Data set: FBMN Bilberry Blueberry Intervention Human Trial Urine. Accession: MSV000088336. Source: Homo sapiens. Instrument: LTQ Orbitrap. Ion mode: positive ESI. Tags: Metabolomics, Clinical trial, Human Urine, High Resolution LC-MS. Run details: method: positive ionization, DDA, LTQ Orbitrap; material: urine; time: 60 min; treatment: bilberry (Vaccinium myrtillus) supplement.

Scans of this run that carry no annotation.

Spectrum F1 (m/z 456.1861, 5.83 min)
120.0652 (9)
123.0446 (5)
130.9272 (7)
130.9400 (9)
130.9534 (7)
130.9716 (9)
130.9854 (11)
130.9962 (10)
131.0278 (11)
131.0714 (10)
131.0824 (7)
142.8883 (5)
172.8949 (6)
195.0676 (34)
195.7991 (12)
195.8212 (11)
195.8397 (7)
200.2161 (13)
262.7052 (12)
263.0919 (53)
270.1484 (12)
283.6847 (27)
294.8356 (5)
320.9945 (5)
331.6881 (6)
340.9414 (45)
343.1236 (12)
348.9285 (8)
352.8420 (15)
352.8904 (6)
353.1607 (10)
381.1556 (100)
409.2094 (7)

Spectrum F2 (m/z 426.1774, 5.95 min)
130.9380 (3)
130.9465 (6)
130.9577 (4)
130.9668 (5)
130.9782 (5)
130.9859 (3)
131.0112 (3)
131.0211 (5)
131.0354 (4)
131.0470 (3)
131.0905 (5)
143.1209 (3)
167.1061 (4)
195.7714 (7)
195.8502 (7)
195.8816 (3)
195.9315 (4)
196.1552 (3)
200.2139 (9)
215.1106 (16)
250.1015 (3)
250.1434 (8)
270.1855 (5)
305.1862 (100)
340.8948 (6)
340.9391 (19)
341.0309 (4)
343.0193 (3)
343.1175 (7)
353.2241 (3)
391.1426 (23)

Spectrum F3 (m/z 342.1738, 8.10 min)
93.8713 (7)
93.8775 (8)
93.8833 (8)
93.8892 (8)
93.8968 (10)
93.9234 (10)
120.0636 (9)
130.9374 (9)
130.9483 (7)
130.9904 (13)
131.0040 (12)
131.0236 (7)
131.0356 (11)
131.0473 (15)
131.1098 (7)
131.1325 (9)
181.0667 (9)
190.8666 (12)
190.9088 (12)
190.9904 (62)
191.0560 (14)
195.7648 (12)
195.7850 (11)
195.8042 (9)
195.8614 (8)
195.8826 (12)
199.0788 (36)
200.2137 (15)
270.1350 (12)
270.1544 (12)
283.1006 (100)
323.6575 (10)

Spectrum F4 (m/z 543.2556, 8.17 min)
166.9809 (5)
168.1263 (7)
195.7666 (6)
195.7864 (12)
195.8329 (8)
195.8637 (9)
195.9142 (5)
195.9451 (6)
196.0738 (7)
200.2122 (20)
263.9710 (5)
270.1739 (11)
278.2155 (7)
281.1316 (6)
289.1804 (66)
307.1906 (100)
323.6613 (7)
340.9676 (44)
343.0110 (6)
343.1102 (12)
348.9143 (8)
352.8772 (11)
373.2053 (8)
409.2564 (7)
467.0069 (21)
470.7903 (6)
474.9147 (10)
536.7748 (6)

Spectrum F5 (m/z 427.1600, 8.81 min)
120.0667 (15)
130.9868 (10)
130.9982 (10)
131.0287 (10)
131.0427 (10)
131.0538 (9)
131.0747 (8)
131.0875 (6)
131.1059 (8)
131.1497 (9)
142.8889 (9)
142.9650 (5)
158.0720 (6)
190.8775 (6)
192.2320 (7)
195.7885 (9)
195.8383 (9)
195.8655 (14)
195.9207 (10)
195.9440 (12)
200.2109 (16)
251.1276 (9)
270.1484 (15)
307.3683 (8)
323.7573 (9)
340.9390 (40)
343.0958 (16)
343.8930 (6)
348.9247 (8)
352.8444 (15)
383.8923 (6)
398.3783 (6)
409.1496 (100)
409.2136 (12)

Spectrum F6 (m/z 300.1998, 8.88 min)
70.9215 (9)
93.8699 (13)
93.8977 (17)
93.9242 (14)
93.9506 (8)
94.8678 (12)
120.0672 (16)
131.0089 (15)
131.0295 (12)
131.0392 (10)
131.0519 (13)
131.0691 (9)
131.1166 (12)
131.1602 (10)
195.8275 (9)
195.8620 (14)
195.8822 (9)
195.9412 (10)
200.2135 (16)
241.1439 (8)
270.1487 (19)
283.1732 (100)

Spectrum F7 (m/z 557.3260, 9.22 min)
195.8204 (4)
195.8506 (3)
195.9291 (3)
200.2121 (5)
205.1957 (5)
215.1799 (4)
233.1902 (9)
251.2009 (10)
270.1633 (3)
335.2219 (100)
340.9589 (13)
343.1043 (3)
380.2796 (36)
396.3109 (12)
428.2827 (14)
467.0036 (5)
474.9727 (3)

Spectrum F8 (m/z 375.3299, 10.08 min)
200.2126 (4)
211.2060 (22)
313.2375 (100)
341.0060 (10)
343.0984 (3)

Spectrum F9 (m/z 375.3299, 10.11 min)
93.8562 (4)
93.9093 (3)
93.9353 (3)
120.0604 (4)
131.0916 (4)
131.1392 (3)
195.8431 (5)
200.2097 (5)
211.2058 (23)
270.1357 (5)
313.2376 (100)
341.0123 (13)
343.0886 (4)
352.8295 (5)

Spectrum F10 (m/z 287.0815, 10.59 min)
93.8587 (8)
93.8709 (13)
93.8969 (11)
93.9230 (7)
94.8775 (12)
120.0800 (14)
130.9541 (12)
130.9834 (9)
130.9985 (12)
131.0438 (9)
131.1233 (7)
142.9025 (7)
168.1295 (8)
177.0676 (100)
195.8072 (8)
195.8447 (8)
195.8864 (8)
200.2135 (18)
270.1777 (18)

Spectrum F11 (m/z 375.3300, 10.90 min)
93.8566 (7)
93.8659 (8)
93.8764 (7)
93.9184 (7)
94.8686 (13)
120.0687 (13)
130.9447 (6)
130.9539 (6)
130.9717 (10)
130.9954 (6)
131.0133 (11)
131.0258 (10)
131.0727 (6)
142.8911 (8)
168.1255 (9)
172.8988 (6)
195.7992 (7)
195.8319 (10)
195.8639 (7)
195.9921 (7)
200.2093 (14)
211.2051 (27)
270.1523 (14)
313.2373 (100)
323.3161 (6)
323.3987 (8)
340.9315 (7)
340.9765 (10)
341.0317 (39)
341.0877 (9)
343.1160 (15)
352.8518 (18)

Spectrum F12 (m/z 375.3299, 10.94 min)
93.8649 (13)
93.8919 (12)
93.9174 (8)
93.9453 (6)
130.9559 (12)
131.0011 (18)
131.0259 (8)
131.0315 (9)
131.0703 (6)
131.1140 (6)
143.0351 (6)
168.1270 (8)
173.0786 (6)
195.7760 (6)
195.7926 (11)
195.8163 (8)
195.8722 (9)
195.8958 (6)
195.9513 (7)
200.2120 (13)
211.2057 (20)
250.1700 (6)
274.0384 (7)
305.0879 (6)
313.2375 (100)
333.2033 (6)
333.2250 (5)
340.9307 (9)
340.9970 (8)
341.0413 (47)
341.0858 (8)
341.1495 (8)
343.1165 (14)
352.7548 (6)
352.9328 (8)
353.1993 (8)

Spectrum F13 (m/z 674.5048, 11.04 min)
185.8311 (3)
195.8188 (8)
195.9767 (3)
200.2121 (8)
243.2333 (5)
270.1615 (7)
287.2599 (4)
297.9483 (3)
340.9149 (4)
341.0212 (26)
343.1075 (9)
352.8658 (10)
381.4554 (3)
409.2379 (7)
421.2396 (3)
467.0036 (15)
474.9131 (6)
480.2875 (8)
503.1518 (3)
503.3060 (6)
571.5829 (15)
613.4634 (4)
618.4042 (4)
633.9369 (5)
639.5917 (3)
657.4794 (100)
672.4838 (17)

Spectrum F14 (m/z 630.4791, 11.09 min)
172.9001 (5)
195.8080 (5)
195.8300 (8)
195.8863 (5)
195.9090 (4)
196.2205 (3)
200.2117 (12)
209.2270 (4)
270.1581 (13)
278.8736 (4)
285.1745 (4)
340.8984 (5)
340.9550 (8)
341.0047 (30)
341.0483 (6)
341.1101 (5)
343.1188 (10)
348.9253 (6)
352.8597 (10)
409.2318 (9)
459.2815 (12)
467.0179 (18)
467.1042 (4)
474.9307 (8)
475.9817 (4)
480.2812 (7)
509.3834 (4)
571.5726 (18)
613.4527 (100)

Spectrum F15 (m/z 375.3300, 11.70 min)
93.8649 (8)
93.8998 (9)
94.8689 (13)
120.0686 (15)
130.9041 (7)
130.9227 (15)
130.9622 (13)
130.9783 (11)
130.9983 (7)
131.0174 (11)
131.0351 (9)
131.0779 (10)
131.0909 (8)
142.8905 (6)
170.9730 (7)
172.8985 (9)
195.8125 (11)
195.8357 (9)
195.8562 (8)
195.8909 (6)
200.2122 (16)
210.1813 (7)
211.2053 (21)
270.1547 (20)
280.7783 (6)
283.6847 (25)
313.2377 (100)
323.3220 (8)
341.0442 (42)
343.1190 (12)
348.9168 (7)
352.8535 (20)

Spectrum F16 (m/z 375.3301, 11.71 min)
93.8606 (12)
93.8804 (10)
93.8853 (14)
93.9039 (11)
93.9112 (8)
94.8769 (15)
120.0793 (17)
130.9750 (10)
130.9844 (12)
131.0039 (9)
131.0266 (10)
131.0435 (6)
131.0620 (7)
131.0886 (8)
131.1013 (7)
131.1328 (9)
142.9044 (10)
168.1188 (7)
172.9135 (10)
195.7930 (10)
195.8172 (12)
195.8356 (9)
195.8774 (15)
195.8997 (7)
195.9189 (9)
195.9542 (7)
196.0004 (8)
200.2139 (18)
211.2059 (25)
270.1775 (18)
313.2376 (100)
341.0276 (49)
341.0750 (10)
343.0975 (15)
352.8824 (19)
368.8762 (7)
